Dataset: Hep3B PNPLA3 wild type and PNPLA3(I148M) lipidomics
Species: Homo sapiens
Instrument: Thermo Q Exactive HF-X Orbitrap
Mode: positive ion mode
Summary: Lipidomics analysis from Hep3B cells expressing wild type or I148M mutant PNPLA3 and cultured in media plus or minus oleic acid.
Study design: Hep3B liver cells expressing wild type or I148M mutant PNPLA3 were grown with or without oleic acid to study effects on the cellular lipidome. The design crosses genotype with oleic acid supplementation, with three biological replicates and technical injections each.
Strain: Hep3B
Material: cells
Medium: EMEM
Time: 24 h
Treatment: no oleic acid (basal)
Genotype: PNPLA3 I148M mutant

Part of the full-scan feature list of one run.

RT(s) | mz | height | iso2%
49 | 240.180 | 7.1e5 | -
52 | 226.951 | 3.0e6 | -
52 | 318.170 | 1.1e6 | -
52 | 268.104 | 1.0e6 | -
52 | 362.926 | 6.1e5 | -
53 | 261.131 | 5.1e6 | -
53 | 258.149 | 3.5e6 | -
53 | 288.159 | 2.5e6 | -
53 | 414.336 | 1.7e6 | -
53 | 239.149 | 1.7e6 | -
53 | 256.175 | 9.7e5 | -
53 | 304.154 | 9.4e5 | -
53 | 305.157 | 8.9e5 | -
53 | 294.939 | 5.4e5 | -
53 | 430.913 | 5.4e5 | -
53 | 426.191 | 5.1e5 | -
54 | 274.144 | 4.4e6 | -
54 | 380.185 | 3.6e6 | -
54 | 364.190 | 1.7e6 | 20
54 | 486.227 | 1.3e6 | -
54 | 410.196 | 1.1e6 | -
54 | 470.233 | 8.2e5 | -
54 | 394.201 | 6.4e5 | -
54 | 516.238 | 6.3e5 | -
55 | 260.128 | 5.1e6 | -
55 | 456.217 | 4.2e6 | -
55 | 235.094 | 3.6e6 | 24
55 | 315.149 | 2.5e6 | -
55 | 396.180 | 1.9e6 | -
55 | 562.259 | 1.9e6 | -
55 | 414.191 | 1.7e6 | -
55 | 371.146 | 1.6e6 | 21
55 | 361.143 | 1.0e6 | -
55 | 290.138 | 9.8e5 | -
55 | 213.110 | 9.1e5 | -
55 | 668.302 | 8.3e5 | -
55 | 467.185 | 6.4e5 | -
55 | 550.244 | 6.3e5 | -
55 | 479.185 | 6.1e5 | -
55 | 257.099 | 5.0e5 | -
55 | 592.269 | 4.9e5 | -
56 | 366.170 | 6.4e6 | 3
56 | 209.201 | 4.5e6 | -
56 | 209.107 | 2.9e6 | -
56 | 548.243 | 1.7e6 | -
56 | 341.136 | 1.7e6 | 37
56 | 502.222 | 1.6e6 | -
56 | 401.326 | 1.4e6 | -
56 | 239.106 | 1.4e6 | 49
56 | 520.233 | 1.3e6 | -
56 | 265.104 | 1.0e6 | -
56 | 608.263 | 8.9e5 | -
56 | 285.131 | 8.4e5 | -
56 | 243.120 | 6.6e5 | -
56 | 212.149 | 6.6e5 | -
56 | 532.233 | 6.3e5 | -
56 | 774.342 | 5.9e5 | -
56 | 273.167 | 7.0e6 | -
56 | 490.222 | 2.1e6 | -
56 | 437.174 | 1.3e6 | -
56 | 271.151 | 1.3e6 | -
56 | 331.133 | 1.2e6 | -
56 | 596.264 | 1.2e6 | -
56 | 384.180 | 9.2e5 | -
56 | 626.274 | 8.1e5 | -
56 | 242.117 | 7.9e5 | -
56 | 400.319 | 7.2e5 | -
56 | 329.157 | 7.0e5 | -
56 | 702.306 | 6.4e5 | -
57 | 748.326 | 6.1e6 | 14
57 | 398.341 | 5.0e6 | -
57 | 257.136 | 4.9e6 | -
57 | 854.368 | 3.3e6 | 20
57 | 472.212 | 2.8e6 | 6
57 | 331.209 | 1.8e6 | -
57 | 460.211 | 1.6e6 | -
57 | 566.253 | 1.5e6 | -
57 | 578.253 | 1.2e6 | -
57 | 309.167 | 1.1e6 | -
57 | 672.295 | 1.0e6 | -
57 | 1066.452 | 9.8e5 | 27
57 | 684.294 | 6.6e5 | -
57 | 348.159 | 6.5e5 | -
57 | 252.180 | 5.5e5 | -
57 | 1172.493 | 5.4e5 | -
57 | 235.154 | 5.3e5 | -
57 | 778.337 | 5.2e5 | -
58 | 229.141 | 5.1e6 | -
58 | 299.110 | 4.1e6 | -
58 | 254.136 | 3.2e6 | -
58 | 233.078 | 1.9e6 | -
58 | 267.156 | 1.9e6 | -
58 | 225.138 | 1.8e6 | -
58 | 207.159 | 1.7e6 | 22
58 | 960.410 | 1.6e6 | 25
58 | 225.091 | 1.5e6 | -
58 | 251.185 | 1.4e6 | -
58 | 269.136 | 1.2e6 | -
58 | 224.185 | 1.2e6 | -
58 | 425.174 | 1.1e6 | -
58 | 453.188 | 1.0e6 | -
58 | 448.233 | 9.8e5 | -
58 | 319.133 | 9.6e5 | -
58 | 315.178 | 8.7e5 | -
58 | 232.154 | 7.2e5 | -
58 | 309.227 | 5.2e5 | -
59 | 439.353 | 2.2e6 | -
59 | 654.284 | 7.4e5 | -
59 | 277.128 | 6.6e5 | -
59 | 549.246 | 6.0e5 | -
60 | 430.201 | 5.3e6 | 10
60 | 318.149 | 1.7e6 | -
60 | 346.252 | 1.2e6 | -
60 | 446.217 | 5.4e5 | -
61 | 285.148 | 1.5e6 | -
61 | 250.178 | 1.2e6 | -
61 | 306.290 | 6.4e5 | -
62 | 213.091 | 3.2e6 | -
62 | 322.186 | 7.0e5 | -
63 | 442.201 | 5.2e6 | -
63 | 412.190 | 3.1e6 | -
63 | 212.107 | 2.4e6 | -
63 | 429.190 | 1.1e6 | -
63 | 518.233 | 8.1e5 | -
63 | 447.201 | 7.0e5 | -
63 | 252.217 | 7.0e5 | -
63 | 232.191 | 6.8e5 | -
63 | 259.123 | 6.3e5 | -
63 | 273.091 | 6.0e5 | -
63 | 323.146 | 5.5e5 | -
63 | 239.128 | 5.5e5 | -
63 | 251.164 | 5.2e5 | -
63 | 228.196 | 2.0e6 | -
63 | 343.209 | 1.7e6 | -
63 | 297.133 | 6.8e5 | -
64 | 365.316 | 2.0e6 | -
64 | 317.136 | 6.9e5 | -
64 | 310.235 | 5.0e5 | -
65 | 357.956 | 4.5e6 | 60
65 | 614.311 | 1.6e6 | -
65 | 570.930 | 1.4e6 | 65
65 | 201.110 | 1.2e6 | -
66 | 438.196 | 4.8e6 | -
66 | 434.244 | 2.1e6 | -
66 | 321.227 | 1.0e6 | -
66 | 366.285 | 9.9e5 | -
66 | 515.319 | 9.5e5 | -
66 | 867.370 | 9.0e5 | -
66 | 318.191 | 8.4e5 | -
66 | 208.039 | 6.7e5 | -
66 | 504.276 | 5.3e5 | -
66 | 502.280 | 5.3e5 | -
67 | 338.253 | 3.0e6 | -
67 | 544.363 | 2.2e6 | 9
67 | 446.253 | 1.7e6 | -
68 | 488.299 | 2.7e6 | -
68 | 299.183 | 1.9e6 | -
68 | 294.227 | 1.8e6 | -
68 | 322.258 | 1.2e6 | -
68 | 851.397 | 8.5e5 | -
68 | 460.307 | 6.2e5 | -
68 | 214.437 | 5.3e5 | -
69 | 467.384 | 8.8e5 | -
69 | 277.201 | 8.2e5 | -
69 | 366.319 | 6.1e5 | -
70 | 474.285 | 5.4e6 | -
70 | 281.138 | 4.2e6 | -
70 | 514.316 | 2.4e6 | -
70 | 473.264 | 1.1e6 | -
70 | 751.307 | 6.3e5 | -
70 | 249.206 | 5.6e5 | -
71 | 320.164 | 8.1e5 | -
71 | 846.442 | 6.4e5 | -
72 | 447.256 | 5.3e5 | -
72 | 360.180 | 2.9e6 | -
72 | 332.149 | 2.2e6 | -
72 | 331.249 | 1.3e6 | -
72 | 315.122 | 9.5e5 | -
73 | 313.321 | 4.3e6 | -
73 | 353.078 | 8.2e5 | -
74 | 288.289 | 2.8e6 | -
74 | 343.295 | 1.9e6 | -
74 | 240.232 | 8.3e5 | -
74 | 340.191 | 5.8e5 | -
76 | 244.206 | 5.2e6 | -
76 | 301.285 | 5.5e5 | -
77 | 272.258 | 7.7e5 | -
83 | 437.176 | 2.3e6 | -
84 | 304.300 | 6.4e6 | 2
84 | 306.264 | 4.5e6 | 2
84 | 438.182 | 1.6e6 | -
84 | 785.651 | 9.8e5 | -
84 | 230.248 | 5.8e5 | -
84 | 294.243 | 5.5e5 | -
84 | 289.237 | 5.3e5 | -
85 | 366.139 | 2.1e6 | -
87 | 388.212 | 5.1e6 | 3
87 | 254.248 | 7.4e5 | -
87 | 233.111 | 5.2e5 | -
88 | 343.154 | 2.0e6 | -
88 | 381.110 | 1.0e6 | -
88 | 269.081 | 5.8e5 | -
89 | 288.253 | 3.3e6 | -
89 | 360.180 | 3.1e6 | 3
89 | 387.191 | 1.0e6 | -
90 | 430.348 | 6.2e5 | -
91 | 310.180 | 1.5e6 | -
91 | 264.175 | 5.7e5 | -
92 | 280.264 | 1.8e6 | -
92 | 298.274 | 1.7e6 | -
92 | 542.324 | 6.7e5 | -
93 | 291.232 | 5.5e5 | -
94 | 267.172 | 2.8e6 | -
95 | 324.217 | 2.4e6 | -
95 | 378.321 | 5.6e5 | -
96 | 385.274 | 5.4e5 | -
97 | 371.327 | 6.2e5 | -
98 | 279.159 | 5.8e6 | 2
98 | 317.115 | 9.8e5 | 7
98 | 579.293 | 6.0e5 | 9
98 | 323.197 | 5.7e5 | -
100 | 301.141 | 4.2e6 | 2
100 | 342.168 | 1.0e6 | -
100 | 316.321 | 6.1e5 | -
100 | 340.230 | 5.9e5 | -
101 | 268.263 | 7.9e5 | -
101 | 286.274 | 6.7e5 | -
104 | 468.309 | 5.3e6 | 5
104 | 393.329 | 5.6e5 | -
105 | 283.096 | 6.1e5 | -
107 | 468.389 | 9.0e5 | -
109 | 556.442 | 1.3e6 | -
109 | 512.416 | 1.3e6 | 6
109 | 526.293 | 5.7e5 | -
112 | 568.340 | 7.0e5 | -
114 | 332.331 | 1.6e6 | 3
114 | 452.277 | 7.1e5 | -
114 | 545.343 | 5.7e5 | -
115 | 502.293 | 1.5e6 | 5
118 | 544.340 | 1.7e6 | -
123 | 520.340 | 1.7e6 | 5
126 | 482.324 | 2.8e6 | 4
126 | 316.285 | 1.2e6 | -
126 | 570.356 | 4.9e5 | -
127 | 326.378 | 6.6e5 | -
127 | 790.589 | 5.9e5 | 11
130 | 330.337 | 1.1e6 | -
131 | 746.562 | 8.5e5 | -
132 | 339.289 | 9.9e5 | -
135 | 302.305 | 1.9e6 | -
135 | 508.340 | 1.1e6 | 7
137 | 702.536 | 1.2e6 | -
137 | 659.513 | 6.3e5 | -
139 | 546.356 | 8.1e5 | 9
144 | 483.408 | 5.0e5 | -
145 | 402.358 | 1.8e6 | -
145 | 530.348 | 8.5e5 | -
145 | 502.316 | 8.3e5 | -
145 | 485.290 | 7.7e5 | 8
145 | 529.327 | 7.0e5 | -
146 | 438.379 | 1.0e6 | -
147 | 688.521 | 1.1e6 | 10
147 | 394.353 | 6.2e5 | -
148 | 372.347 | 5.8e5 | -
149 | 644.494 | 1.5e6 | -
149 | 350.326 | 8.3e5 | -
149 | 346.332 | 4.9e5 | -
149 | 400.342 | 4.9e6 | 3
150 | 600.468 | 2.1e6 | 6
151 | 229.674 | 1.2e6 | -
151 | 311.256 | 5.7e5 | -
152 | 556.442 | 2.4e6 | 7
152 | 496.306 | 1.0e6 | -
153 | 478.330 | 7.0e5 | -
154 | 429.261 | 1.3e6 | -
154 | 534.295 | 1.2e6 | -
154 | 502.347 | 5.6e5 | -
155 | 512.416 | 2.9e6 | 6
155 | 499.589 | 1.1e6 | -
155 | 493.121 | 1.0e6 | -
155 | 541.450 | 5.4e5 | -
157 | 476.275 | 1.3e6 | -
157 | 313.273 | 1.3e6 | -
157 | 436.282 | 4.9e5 | -
158 | 468.389 | 2.8e6 | -
159 | 424.363 | 1.9e6 | 32
159 | 584.473 | 1.4e6 | -
159 | 760.579 | 7.4e5 | -
160 | 274.274 | 3.3e6 | -
160 | 540.447 | 1.6e6 | -
160 | 529.352 | 1.0e6 | -
160 | 492.389 | 8.8e5 | -
160 | 716.552 | 7.2e5 | 12
160 | 681.343 | 6.7e5 | -
160 | 407.336 | 5.0e5 | -
161 | 469.313 | 3.5e6 | 5
161 | 363.310 | 8.7e5 | -
161 | 485.287 | 5.7e5 | -
162 | 544.337 | 2.0e6 | -
162 | 380.337 | 1.5e6 | -
162 | 525.859 | 6.6e5 | -
162 | 567.356 | 6.6e5 | -
162 | 532.976 | 6.5e5 | -
163 | 628.499 | 1.2e6 | -
163 | 672.525 | 9.7e5 | -
163 | 550.375 | 5.5e5 | -
164 | 529.362 | 9.2e5 | -
164 | 594.377 | 9.1e5 | -
165 | 336.311 | 6.9e5 | -
165 | 509.334 | 6.5e5 | -
165 | 290.269 | 5.5e5 | -
165 | 346.333 | 5.1e5 | -
166 | 360.362 | 8.8e5 | -
166 | 486.346 | 8.2e5 | -
170 | 330.300 | 6.7e5 | -
172 | 420.332 | 8.3e5 | -
174 | 650.439 | 6.1e5 | -
174 | 654.332 | 1.6e6 | 9
174 | 637.305 | 1.4e6 | 8
175 | 376.263 | 1.1e6 | -
178 | 603.497 | 1.0e6 | -
181 | 480.345 | 1.8e6 | -
188 | 470.215 | 1.4e6 | 43
188 | 622.408 | 7.5e5 | -
189 | 408.293 | 3.5e6 | 4
189 | 482.361 | 1.7e6 | -
190 | 344.316 | 5.5e5 | -
191 | 510.356 | 6.2e6 | 6
192 | 402.394 | 8.4e5 | -
195 | 468.309 | 8.2e5 | -
196 | 358.368 | 3.4e6 | 3
198 | 666.434 | 5.4e5 | -
199 | 536.371 | 7.7e5 | 6
199 | 508.377 | 5.4e5 | -
206 | 554.176 | 1.1e6 | 32
206 | 371.101 | 6.8e5 | 16
214 | 369.384 | 5.4e5 | -
215 | 418.389 | 9.1e5 | -
219 | 430.389 | 1.2e6 | -
219 | 716.552 | 8.7e5 | -
223 | 672.526 | 1.2e6 | -
224 | 400.379 | 6.5e5 | -
226 | 628.500 | 1.8e6 | 8
228 | 374.363 | 2.8e6 | 3
228 | 428.373 | 1.1e6 | -
230 | 650.439 | 4.1e6 | 9
231 | 584.473 | 2.5e6 | 7
233 | 282.279 | 8.4e5 | -
233 | 540.447 | 2.9e6 | 5
237 | 520.878 | 6.9e5 | -
237 | 527.899 | 6.8e5 | -
238 | 496.421 | 2.6e6 | 6
238 | 676.455 | 7.5e5 | -
239 | 562.326 | 6.9e5 | -
239 | 246.243 | 5.9e5 | -
239 | 352.246 | 5.6e5 | -
242 | 452.394 | 1.7e6 | -
242 | 504.306 | 1.6e6 | -
242 | 379.282 | 1.5e6 | -
242 | 341.305 | 1.2e6 | -
243 | 464.314 | 5.6e5 | -
244 | 550.387 | 3.6e6 | 7
247 | 408.368 | 1.2e6 | -
247 | 391.341 | 5.6e5 | -
248 | 508.340 | 7.9e5 | -
251 | 364.342 | 5.5e5 | -
269 | 430.364 | 1.6e6 | 5
269 | 228.196 | 1.0e6 | -
269 | 431.385 | 8.6e5 | -
269 | 226.180 | 7.7e5 | -
269 | 408.309 | 7.6e5 | -
279 | 746.670 | 8.8e5 | -
282 | 508.376 | 8.5e5 | -
286 | 466.329 | 5.7e5 | -
292 | 746.670 | 9.0e5 | -
293 | 628.195 | 1.4e6 | 39
294 | 510.392 | 8.8e5 | -
296 | 538.387 | 1.8e6 | 5
297 | 431.385 | 5.8e5 | -
298 | 430.364 | 1.0e6 | -
298 | 228.196 | 9.7e5 | -
298 | 244.191 | 5.4e5 | -
317 | 284.295 | 9.6e5 | -
320 | 429.210 | 1.6e6 | 8
320 | 424.255 | 5.2e5 | -
323 | 352.246 | 5.4e5 | -
329 | 746.674 | 2.1e6 | 15
330 | 745.657 | 4.8e6 | -
331 | 725.688 | 7.7e5 | -
332 | 739.573 | 5.1e5 | -
337 | 436.325 | 1.4e6 | -
338 | 450.357 | 1.9e6 | -
341 | 435.322 | 4.8e6 | -
343 | 464.373 | 7.7e5 | -
344 | 209.081 | 1.7e6 | -
344 | 279.159 | 1.6e6 | -
344 | 798.588 | 4.3e6 | 20
344 | 819.517 | 3.3e6 | 23
344 | 464.337 | 2.8e6 | 6
344 | 520.436 | 1.1e6 | 9
